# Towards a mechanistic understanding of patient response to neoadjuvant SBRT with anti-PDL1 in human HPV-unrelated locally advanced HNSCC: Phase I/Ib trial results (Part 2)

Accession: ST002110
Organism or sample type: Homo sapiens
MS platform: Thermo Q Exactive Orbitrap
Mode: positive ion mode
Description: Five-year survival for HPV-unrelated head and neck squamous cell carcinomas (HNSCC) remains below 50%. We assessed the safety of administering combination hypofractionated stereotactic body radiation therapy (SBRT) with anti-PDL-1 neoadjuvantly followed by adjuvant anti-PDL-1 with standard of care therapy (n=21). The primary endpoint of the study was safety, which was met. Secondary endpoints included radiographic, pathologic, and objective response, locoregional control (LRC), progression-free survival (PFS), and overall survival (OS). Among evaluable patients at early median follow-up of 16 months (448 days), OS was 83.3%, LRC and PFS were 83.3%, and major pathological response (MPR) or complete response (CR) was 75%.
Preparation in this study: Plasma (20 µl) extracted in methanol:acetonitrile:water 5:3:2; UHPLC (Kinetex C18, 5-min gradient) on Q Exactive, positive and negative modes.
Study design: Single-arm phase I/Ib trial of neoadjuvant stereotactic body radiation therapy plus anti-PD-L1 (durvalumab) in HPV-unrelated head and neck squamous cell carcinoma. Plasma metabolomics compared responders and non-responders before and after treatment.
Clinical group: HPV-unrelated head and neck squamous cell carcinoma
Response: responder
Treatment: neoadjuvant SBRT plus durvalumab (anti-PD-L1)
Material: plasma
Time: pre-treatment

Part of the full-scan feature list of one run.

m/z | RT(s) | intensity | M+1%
139.982 | 80 | 1.5e6 | -
158.961 | 80 | 5.6e5 | -
505.906 | 82 | 3.4e6 | -
488.879 | 84 | 7.8e5 | 13
506.909 | 84 | 4.4e5 | -
102.091 | 89 | 1.1e6 | 5
631.802 | 89 | 1.3e8 | 13
233.055 | 89 | 3.6e6 | 11
192.053 | 89 | 4.8e5 | -
614.776 | 90 | 1.8e7 | 12
318.957 | 91 | 8.4e5 | 11
360.967 | 91 | 2.4e7 | 12
633.808 | 91 | 1.8e6 | -
674.834 | 92 | 1.7e6 | -
166.086 | 94 | 2.4e6 | 9
120.081 | 94 | 1.2e6 | 9
87.080 | 98 | 2.2e6 | 5
105.091 | 98 | 8.4e5 | -
279.159 | 99 | 6.0e5 | -
102.128 | 102 | 1.0e6 | 6
121.966 | 103 | 2.1e6 | -
123.964 | 103 | 9.9e5 | -
105.953 | 103 | 9.0e5 | -
153.138 | 103 | 4.8e5 | -
212.143 | 103 | 4.8e5 | -
144.982 | 104 | 5.1e7 | 4
103.955 | 104 | 2.2e6 | -
232.154 | 104 | 5.1e5 | -
185.128 | 104 | 1.6e6 | 11
239.148 | 104 | 8.8e5 | -
135.101 | 104 | 8.7e5 | -
117.091 | 104 | 5.3e5 | -
152.128 | 104 | 4.9e5 | -
188.070 | 104 | 4.8e7 | 12
205.097 | 104 | 4.2e7 | 12
181.072 | 104 | 1.1e7 | 7
818.866 | 104 | 3.3e6 | 26
146.060 | 104 | 2.3e6 | 3
178.134 | 104 | 2.1e6 | 12
159.092 | 104 | 1.2e6 | -
